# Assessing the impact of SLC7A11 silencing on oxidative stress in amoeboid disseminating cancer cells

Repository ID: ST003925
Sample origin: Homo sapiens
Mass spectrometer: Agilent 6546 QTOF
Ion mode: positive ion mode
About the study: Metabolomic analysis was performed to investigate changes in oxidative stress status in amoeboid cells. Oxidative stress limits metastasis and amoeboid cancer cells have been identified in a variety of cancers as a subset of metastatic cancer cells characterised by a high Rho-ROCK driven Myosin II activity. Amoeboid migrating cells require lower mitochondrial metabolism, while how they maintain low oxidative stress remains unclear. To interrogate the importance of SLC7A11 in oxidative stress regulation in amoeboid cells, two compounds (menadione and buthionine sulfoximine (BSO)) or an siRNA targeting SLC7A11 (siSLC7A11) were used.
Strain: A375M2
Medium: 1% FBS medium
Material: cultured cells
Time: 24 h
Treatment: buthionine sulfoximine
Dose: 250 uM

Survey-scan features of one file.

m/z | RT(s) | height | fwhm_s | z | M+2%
318.163 | 619 | 8.8e4 | 5 | 2 | -
474.231 | 620 | 4.0e4 | 9 | - | -
697.358 | 622 | 2.5e5 | 5 | 1 | 10
360.174 | 622 | 1.1e5 | 5 | 2 | -
692.402 | 622 | 5.3e4 | 5 | 1 | 9
211.143 | 624 | 4.4e6 | 5 | 1 | 1
257.148 | 624 | 7.8e5 | 5 | 1 | -
169.096 | 624 | 4.2e5 | 5 | 1 | -
126.054 | 624 | 3.4e5 | 6 | 1 | -
155.081 | 624 | 2.5e5 | 5 | 1 | -
279.130 | 624 | 6.9e4 | 5 | 1 | -
301.112 | 624 | 4.1e4 | 5 | 1 | -
501.256 | 626 | 4.3e4 | 7 | 2 | -
657.363 | 627 | 2.7e5 | 5 | 1 | 8
340.176 | 627 | 1.1e5 | 4 | 2 | -
652.408 | 627 | 8.7e4 | 5 | 1 | 9
713.418 | 627 | 5.9e4 | 6 | 1 | 11
475.323 | 628 | 2.8e5 | 5 | 1 | 5
236.899 | 629 | 4.4e4 | 128 | - | -
736.428 | 629 | 4.1e4 | 5 | 1 | -
741.384 | 630 | 2.0e5 | 5 | 1 | 9
214.917 | 630 | 1.5e5 | 145 | 1 | -
382.186 | 630 | 9.3e4 | 5 | 2 | -
158.960 | 630 | 8.7e4 | 140 | - | -
196.906 | 631 | 1.0e5 | 142 | - | -
176.970 | 631 | 7.9e4 | 138 | - | -
118.920 | 631 | 6.5e4 | 141 | - | -
523.270 | 632 | 5.7e4 | 9 | 2 | -
390.880 | 632 | 5.5e4 | 91 | - | -
701.389 | 634 | 1.7e5 | 5 | 1 | 9
696.434 | 634 | 6.2e4 | 5 | 1 | -
362.189 | 635 | 1.1e5 | 6 | 2 | -
785.410 | 636 | 1.0e5 | 5 | 1 | 12
545.282 | 636 | 9.3e4 | 7 | 2 | -
404.200 | 637 | 1.0e5 | 5 | 2 | -
120.055 | 639 | 1.1e5 | 8 | 1 | -
567.295 | 641 | 1.3e5 | 6 | 2 | -
384.202 | 641 | 1.2e5 | 5 | 2 | -
745.415 | 641 | 8.8e4 | 5 | 1 | 11
564.818 | 641 | 4.1e4 | 6 | 2 | -
426.212 | 642 | 9.7e4 | 5 | 2 | -
829.435 | 642 | 6.2e4 | 5 | 1 | 12
435.218 | 644 | 3.4e4 | 5 | 1 | -
589.309 | 645 | 1.6e5 | 6 | 2 | -
586.831 | 645 | 5.1e4 | 6 | 2 | -
406.215 | 647 | 8.7e4 | 4 | 2 | -
789.441 | 647 | 4.5e4 | 6 | 1 | 13
611.322 | 648 | 1.6e5 | 7 | 2 | -
448.226 | 648 | 7.1e4 | 6 | 2 | -
372.120 | 649 | 4.4e5 | 14 | 1 | 6
608.844 | 649 | 7.1e4 | 6 | 2 | -
348.115 | 650 | 1.4e5 | 5 | 1 | -
633.334 | 652 | 1.5e5 | 7 | 2 | -
318.140 | 652 | 1.3e5 | 5 | 1 | -
630.856 | 652 | 6.5e4 | 7 | 2 | -
428.228 | 652 | 5.1e4 | 5 | 2 | -
211.143 | 653 | 3.8e6 | 5 | 1 | 1
279.130 | 653 | 6.7e5 | 4 | 1 | 2
169.096 | 653 | 4.1e5 | 6 | 1 | -
257.148 | 653 | 3.9e5 | 5 | 1 | 2
126.054 | 653 | 2.9e5 | 6 | 1 | -
155.081 | 653 | 2.2e5 | 5 | 1 | -
394.102 | 653 | 1.7e5 | 13 | 1 | -
301.112 | 653 | 6.6e4 | 4 | - | -
230.047 | 653 | 4.6e4 | 14 | - | -
470.238 | 653 | 4.1e4 | 6 | 2 | -
652.869 | 655 | 6.7e4 | 7 | 2 | -
655.347 | 656 | 1.4e5 | 7 | 2 | -
450.241 | 657 | 3.4e4 | 5 | 2 | -
326.115 | 658 | 1.2e5 | 15 | 1 | 6
677.360 | 659 | 1.4e5 | 6 | 2 | -
674.882 | 659 | 5.7e4 | 6 | 2 | -
459.237 | 659 | 3.7e4 | 6 | 3 | -
699.373 | 662 | 1.0e5 | 6 | 2 | -
473.913 | 662 | 4.2e4 | 6 | 3 | -
696.895 | 662 | 4.1e4 | 6 | 2 | -
300.335 | 663 | 6.4e4 | 13 | 1 | -
211.143 | 665 | 4.4e6 | 5 | 1 | 1
279.130 | 665 | 7.1e5 | 5 | 1 | 2
257.148 | 665 | 3.7e5 | 5 | 1 | 2
143.081 | 665 | 2.7e5 | 5 | 1 | -
301.112 | 665 | 1.1e5 | 4 | 1 | -
155.080 | 665 | 9.3e4 | 6 | 1 | -
721.386 | 665 | 5.9e4 | 8 | 2 | -
212.155 | 665 | 4.2e4 | 6 | - | -
101.070 | 665 | 3.7e4 | 5 | - | -
718.908 | 665 | 3.6e4 | 7 | 2 | -
372.120 | 666 | 3.1e5 | 6 | 1 | -
394.102 | 666 | 1.8e5 | 5 | 1 | 8
326.115 | 666 | 9.3e4 | 6 | 1 | -
169.096 | 666 | 6.7e4 | 5 | - | -
230.047 | 666 | 3.4e4 | 6 | - | -
348.114 | 667 | 8.8e4 | 5 | 1 | -
285.129 | 667 | 5.8e4 | 5 | 1 | -
743.399 | 668 | 4.8e4 | 7 | 2 | -
503.263 | 668 | 3.9e4 | 7 | 3 | -
430.241 | 669 | 1.1e5 | 5 | 1 | 6
277.114 | 669 | 4.9e4 | 6 | 1 | -
195.111 | 669 | 3.6e4 | 5 | - | -
765.411 | 671 | 3.6e4 | 6 | 2 | -
517.938 | 671 | 3.5e4 | 6 | 3 | -
273.165 | 677 | 4.5e4 | 9 | 1 | -
309.125 | 684 | 5.7e4 | 5 | 1 | -
188.069 | 688 | 1.4e5 | 5 | 1 | -
330.143 | 688 | 1.1e5 | 5 | 1 | -
284.138 | 688 | 7.1e4 | 5 | 1 | -
352.124 | 689 | 4.2e4 | 5 | - | -
335.099 | 690 | 8.8e4 | 9 | 1 | -
360.120 | 696 | 8.2e5 | 5 | 1 | 5
261.089 | 696 | 4.3e4 | 5 | 1 | -
382.102 | 697 | 7.2e5 | 7 | 1 | 5
741.215 | 697 | 3.7e4 | 6 | 1 | 19
398.075 | 698 | 3.5e4 | 7 | 1 | 17
352.125 | 700 | 5.1e5 | 5 | 1 | 3
188.069 | 700 | 2.0e5 | 5 | 1 | -
284.138 | 700 | 1.8e5 | 5 | 1 | 3
330.143 | 700 | 1.6e5 | 5 | 1 | -
130.064 | 700 | 5.5e4 | 5 | 1 | -
132.080 | 700 | 5.4e4 | 5 | - | -
158.083 | 700 | 4.2e4 | 5 | 1 | -
146.059 | 700 | 3.7e4 | 5 | - | -
245.127 | 701 | 2.1e6 | 6 | 1 | 2
291.132 | 701 | 6.9e5 | 5 | 1 | 2
119.072 | 701 | 3.3e5 | 6 | 1 | -
299.108 | 701 | 3.1e5 | 5 | 1 | 3
313.114 | 701 | 1.9e5 | 4 | 1 | 3
118.064 | 701 | 1.3e5 | 5 | - | -
103.053 | 701 | 4.1e4 | 6 | - | -
229.226 | 707 | 9.9e4 | 5 | 1 | -
184.168 | 707 | 5.4e4 | 5 | - | -
247.104 | 707 | 5.0e4 | 5 | 1 | -
427.094 | 720 | 1.2e5 | 6 | 1 | 11
353.220 | 724 | 1.0e5 | 5 | 1 | -
245.127 | 731 | 2.1e6 | 6 | 1 | 2
313.114 | 731 | 1.1e6 | 5 | 1 | 3
119.072 | 731 | 3.8e5 | 6 | 1 | -
291.132 | 731 | 3.7e5 | 6 | 1 | 3
118.064 | 731 | 1.3e5 | 6 | - | -
335.095 | 731 | 5.2e4 | 5 | - | -
103.053 | 731 | 3.6e4 | 6 | - | -
399.197 | 747 | 4.0e4 | 5 | 1 | -
318.140 | 751 | 3.7e4 | 6 | - | -
229.139 | 752 | 9.3e4 | 6 | 1 | -
367.235 | 753 | 1.9e5 | 5 | 1 | 4
190.084 | 753 | 3.7e4 | 5 | - | -
346.256 | 812 | 4.5e4 | 5 | 1 | -
269.133 | 815 | 3.6e4 | 8 | 1 | -
328.160 | 816 | 2.1e5 | 5 | 1 | 3
357.085 | 820 | 5.7e4 | 5 | 1 | -
485.166 | 823 | 4.5e4 | 6 | 1 | -
493.012 | 825 | 6.4e4 | 6 | 1 | 23
333.249 | 830 | 3.5e4 | 6 | 1 | -
186.220 | 850 | 5.3e4 | 6 | 1 | -
200.236 | 859 | 3.5e4 | 5 | - | -
242.282 | 869 | 4.6e4 | 5 | 1 | -
648.223 | 875 | 1.3e5 | 5 | 1 | 8
608.230 | 875 | 4.9e4 | 5 | 1 | 9
626.241 | 875 | 3.7e4 | 5 | 1 | 10
523.176 | 882 | 4.6e4 | 6 | 1 | -
406.200 | 889 | 1.3e5 | 6 | 1 | 6
320.256 | 891 | 7.0e4 | 5 | 1 | -
336.251 | 892 | 3.8e4 | 5 | 1 | -
257.134 | 900 | 9.1e4 | 7 | 1 | 3
213.144 | 901 | 6.4e4 | 6 | 1 | -
301.283 | 902 | 7.1e4 | 5 | 1 | -
240.230 | 902 | 4.7e4 | 5 | 1 | -
355.366 | 904 | 6.2e5 | 8 | 1 | 3
338.339 | 904 | 6.8e4 | 8 | 1 | 5
313.356 | 904 | 3.5e4 | 9 | 1 | -
523.177 | 905 | 2.4e5 | 5 | 1 | 6
339.372 | 914 | 1.9e6 | 8 | 1 | 3
322.345 | 914 | 2.8e5 | 8 | 1 | 4
249.220 | 915 | 3.5e4 | 14 | 1 | -
648.223 | 930 | 1.2e5 | 6 | 1 | 8
200.236 | 930 | 6.1e4 | 5 | 1 | -
288.288 | 931 | 7.0e4 | 5 | 1 | -
293.145 | 935 | 4.0e4 | 6 | 1 | -
648.224 | 945 | 1.2e6 | 5 | 1 | 8
664.197 | 945 | 1.4e5 | 5 | 1 | 14
288.288 | 945 | 5.4e4 | 5 | 1 | -
214.252 | 946 | 2.3e5 | 6 | 1 | 2
431.092 | 948 | 6.2e4 | 5 | 1 | 7
453.074 | 948 | 5.6e4 | 5 | 1 | -
230.246 | 952 | 1.1e5 | 6 | 1 | -
273.089 | 957 | 5.5e4 | 5 | 1 | -
158.153 | 967 | 1.4e5 | 6 | 1 | -
648.224 | 968 | 1.5e5 | 6 | 1 | 10
342.371 | 969 | 5.0e4 | 4 | 1 | -
225.147 | 972 | 2.6e5 | 6 | 1 | 2
247.129 | 972 | 7.3e4 | 6 | 1 | -
774.274 | 977 | 8.0e4 | 6 | 1 | 8
789.244 | 977 | 3.9e4 | 6 | 1 | 23
265.103 | 980 | 4.0e4 | 5 | 1 | -
773.271 | 984 | 2.2e5 | 6 | 1 | 12
265.103 | 989 | 4.4e4 | 6 | - | -
337.124 | 990 | 3.9e4 | 6 | 1 | -
329.314 | 991 | 4.0e4 | 6 | 1 | -
253.262 | 996 | 1.4e5 | 6 | 1 | -
337.124 | 997 | 3.8e4 | 6 | - | -
437.191 | 1002 | 4.3e4 | 5 | 1 | -
270.314 | 1005 | 3.7e4 | 5 | 1 | -
372.119 | 1009 | 1.0e5 | 6 | 1 | 5
316.320 | 1016 | 4.0e4 | 5 | 1 | -
333.166 | 1017 | 3.0e5 | 6 | 1 | 4
209.116 | 1017 | 6.0e4 | 6 | 1 | -
228.268 | 1018 | 4.9e5 | 5 | 1 | 2
311.184 | 1018 | 1.4e5 | 6 | 1 | 4
255.121 | 1018 | 9.0e4 | 6 | 1 | -
237.111 | 1018 | 6.1e4 | 6 | 1 | -
355.147 | 1018 | 3.7e4 | 6 | 1 | -
367.207 | 1020 | 7.2e4 | 9 | 1 | -
369.187 | 1024 | 3.5e4 | 6 | 1 | -
451.162 | 1028 | 3.7e4 | 6 | 1 | -
304.299 | 1033 | 7.4e6 | 5 | 1 | 3
212.236 | 1033 | 4.1e5 | 4 | 1 | 1
242.283 | 1033 | 3.3e5 | 7 | 1 | 2
258.278 | 1036 | 7.1e5 | 6 | 1 | 2
569.361 | 1037 | 3.5e4 | 55 | - | -
412.319 | 1040 | 5.2e4 | 5 | 1 | -
437.192 | 1042 | 1.9e6 | 6 | 1 | 5
453.165 | 1042 | 1.0e6 | 6 | 1 | 9
415.210 | 1042 | 9.4e5 | 6 | 1 | 5
119.085 | 1042 | 1.8e5 | 6 | 1 | -
432.236 | 1042 | 1.2e5 | 6 | 1 | 6
867.367 | 1042 | 1.2e5 | 4 | 1 | 23
460.267 | 1042 | 1.1e5 | 7 | 1 | 6
851.394 | 1042 | 9.1e4 | 4 | 1 | 19
281.137 | 1042 | 8.0e4 | 6 | 1 | -
474.258 | 1042 | 7.6e4 | 7 | 1 | 6
135.080 | 1042 | 5.8e4 | 6 | 1 | -
846.438 | 1042 | 3.5e4 | 4 | 1 | 20
342.371 | 1043 | 3.9e4 | 5 | 1 | -
340.356 | 1050 | 3.8e4 | 5 | 1 | -
323.145 | 1053 | 1.8e5 | 7 | 1 | 4
241.142 | 1054 | 3.8e4 | 5 | 1 | -
321.129 | 1058 | 3.7e4 | 6 | 1 | -
285.093 | 1064 | 6.4e4 | 6 | 1 | 4
257.113 | 1066 | 1.2e5 | 6 | 1 | 3
235.132 | 1066 | 9.6e4 | 6 | 1 | 3
377.164 | 1066 | 5.9e4 | 5 | 1 | 5
399.146 | 1066 | 5.1e4 | 6 | 1 | -
325.283 | 1068 | 6.5e4 | 5 | 1 | -
298.345 | 1069 | 1.3e5 | 5 | 1 | -
315.155 | 1073 | 4.3e4 | 5 | 1 | -
310.200 | 1073 | 4.2e4 | 5 | 1 | -
539.207 | 1073 | 3.7e4 | 5 | 1 | -
310.234 | 1074 | 6.7e4 | 6 | 1 | 5
288.252 | 1074 | 5.3e4 | 5 | 1 | -
919.474 | 1089 | 7.1e4 | 6 | 1 | 15
453.207 | 1091 | 8.0e4 | 15 | 1 | 6
448.252 | 1092 | 3.8e4 | 13 | 1 | -
435.197 | 1093 | 1.5e5 | 6 | 1 | 6
413.215 | 1093 | 7.3e4 | 6 | 1 | 7
332.330 | 1099 | 2.8e6 | 4 | 1 | 4
240.267 | 1099 | 1.4e5 | 4 | 1 | -
402.356 | 1100 | 2.5e5 | 5 | 1 | 5
339.110 | 1100 | 9.6e4 | 5 | 1 | -
119.085 | 1100 | 4.2e4 | 5 | - | -
283.262 | 1100 | 3.4e4 | 6 | 1 | -
147.080 | 1101 | 1.4e5 | 5 | 1 | -
823.311 | 1101 | 5.9e4 | 6 | 1 | 15
451.192 | 1101 | 4.0e4 | 9 | 1 | -
205.158 | 1106 | 3.5e4 | 8 | 1 | -
312.361 | 1109 | 3.5e4 | 5 | 1 | -
428.371 | 1112 | 7.1e4 | 6 | 1 | -
284.330 | 1113 | 9.4e4 | 6 | 1 | -
372.345 | 1114 | 1.1e5 | 5 | 1 | -
326.377 | 1119 | 5.1e6 | 4 | 1 | 3
186.221 | 1119 | 6.1e4 | 4 | 1 | -
298.345 | 1122 | 4.3e4 | 8 | 1 | -
768.444 | 1122 | 3.5e4 | 30 | 2 | -
746.431 | 1125 | 3.8e4 | 27 | 1 | -
209.152 | 1126 | 4.4e4 | 6 | - | -
549.235 | 1129 | 4.2e4 | 6 | 1 | -
724.418 | 1129 | 4.0e4 | 33 | 2 | -
527.253 | 1129 | 3.7e4 | 5 | 1 | -
542.439 | 1131 | 4.4e4 | 4 | 1 | -
702.405 | 1131 | 4.0e4 | 26 | 2 | -
680.392 | 1131 | 3.5e4 | 31 | 2 | -
383.124 | 1133 | 3.9e4 | 5 | 1 | -
365.113 | 1135 | 3.2e5 | 5 | 1 | -
105.033 | 1135 | 1.0e5 | 6 | 1 | -
221.095 | 1135 | 9.8e4 | 5 | 1 | -
149.023 | 1137 | 1.1e5 | 53 | - | -
324.361 | 1137 | 4.9e4 | 12 | 1 | -
367.128 | 1137 | 4.6e4 | 5 | 1 | -
413.191 | 1138 | 7.2e4 | 6 | 1 | -
391.282 | 1138 | 7.1e4 | 47 | 1 | -
147.080 | 1140 | 1.4e5 | 6 | 1 | -
371.115 | 1140 | 1.0e5 | 6 | 1 | -
119.085 | 1140 | 3.7e4 | 6 | - | -
413.264 | 1141 | 3.1e5 | 39 | 1 | 5
347.181 | 1141 | 5.6e4 | 5 | 1 | -
325.199 | 1141 | 4.9e4 | 5 | 1 | -
803.539 | 1142 | 3.6e4 | 32 | 1 | -
360.361 | 1143 | 1.6e5 | 4 | 1 | -
540.423 | 1146 | 7.6e4 | 4 | 1 | 9
430.387 | 1148 | 3.4e5 | 5 | 1 | 6
311.293 | 1148 | 4.4e4 | 5 | 1 | -
387.270 | 1150 | 5.9e4 | 6 | 1 | -
382.315 | 1150 | 3.5e4 | 6 | 1 | -
343.244 | 1152 | 5.9e4 | 6 | 1 | -
299.218 | 1152 | 3.6e4 | 6 | 1 | -
321.262 | 1152 | 3.6e4 | 6 | 1 | -
312.361 | 1156 | 6.5e4 | 7 | 1 | -
400.377 | 1156 | 5.5e4 | 5 | 1 | -
358.978 | 1158 | 2.0e5 | 7 | 1 | 61
655.028 | 1158 | 3.7e4 | 5 | 1 | 96
570.470 | 1161 | 4.0e4 | 4 | 1 | -
345.166 | 1162 | 1.4e5 | 5 | 1 | -
351.134 | 1164 | 2.8e5 | 5 | 1 | 4
209.095 | 1164 | 2.0e5 | 5 | 1 | -
289.152 | 1164 | 7.5e4 | 6 | 1 | -
329.152 | 1164 | 5.1e4 | 5 | 1 | -
388.383 | 1170 | 3.9e4 | 23 | - | -
564.335 | 1171 | 4.0e4 | 12 | 1 | 10
235.168 | 1172 | 1.3e5 | 5 | 1 | -
359.198 | 1172 | 5.9e4 | 5 | 1 | -
569.290 | 1172 | 4.0e4 | 11 | 1 | -
386.380 | 1175 | 5.4e5 | 26 | 1 | -
249.184 | 1175 | 5.7e4 | 5 | 1 | -
352.244 | 1176 | 8.2e4 | 6 | 1 | -
330.262 | 1176 | 4.9e4 | 6 | 1 | -
465.243 | 1178 | 3.7e4 | 5 | 1 | -
561.228 | 1179 | 1.4e5 | 5 | 1 | 7
556.272 | 1179 | 5.1e4 | 5 | 1 | -
221.116 | 1180 | 8.1e5 | 6 | 1 | 2
277.178 | 1180 | 1.2e5 | 6 | 1 | -
179.106 | 1180 | 6.4e4 | 6 | 1 | -
315.135 | 1180 | 5.6e4 | 6 | 1 | -
299.160 | 1181 | 2.7e5 | 6 | 1 | 4
294.205 | 1181 | 2.7e5 | 6 | 1 | 3
161.095 | 1181 | 2.0e5 | 6 | 1 | -
203.106 | 1181 | 1.4e5 | 6 | 1 | -
587.482 | 1181 | 5.2e4 | 6 | 1 | 14
175.111 | 1181 | 3.6e4 | 6 | 1 | -
483.413 | 1182 | 3.9e4 | 5 | 1 | -
340.392 | 1183 | 4.0e4 | 6 | 1 | -
353.315 | 1184 | 2.9e6 | 5 | 1 | 3
629.486 | 1184 | 1.8e5 | 5 | 1 | 11
157.096 | 1184 | 4.8e4 | 5 | - | -
883.712 | 1185 | 7.4e4 | 5 | 1 | 22
354.333 | 1185 | 6.2e4 | 7 | 1 | -
521.204 | 1187 | 7.8e4 | 5 | 1 | -
568.455 | 1189 | 6.4e4 | 4 | 1 | 12
479.259 | 1190 | 3.6e4 | 5 | 1 | -
421.218 | 1191 | 8.7e5 | 5 | 1 | 4
416.262 | 1191 | 1.4e5 | 5 | 1 | -
399.236 | 1191 | 1.3e5 | 5 | 1 | -
489.207 | 1192 | 1.1e6 | 5 | 1 | 5
484.252 | 1192 | 3.9e5 | 5 | 1 | 7
395.204 | 1192 | 1.4e5 | 5 | 1 | -
225.111 | 1192 | 6.0e4 | 5 | 1 | -
467.225 | 1192 | 4.7e4 | 5 | 1 | -
505.181 | 1192 | 3.6e4 | 5 | 1 | -
365.134 | 1193 | 7.5e4 | 10 | - | -
293.173 | 1195 | 7.3e4 | 5 | - | -
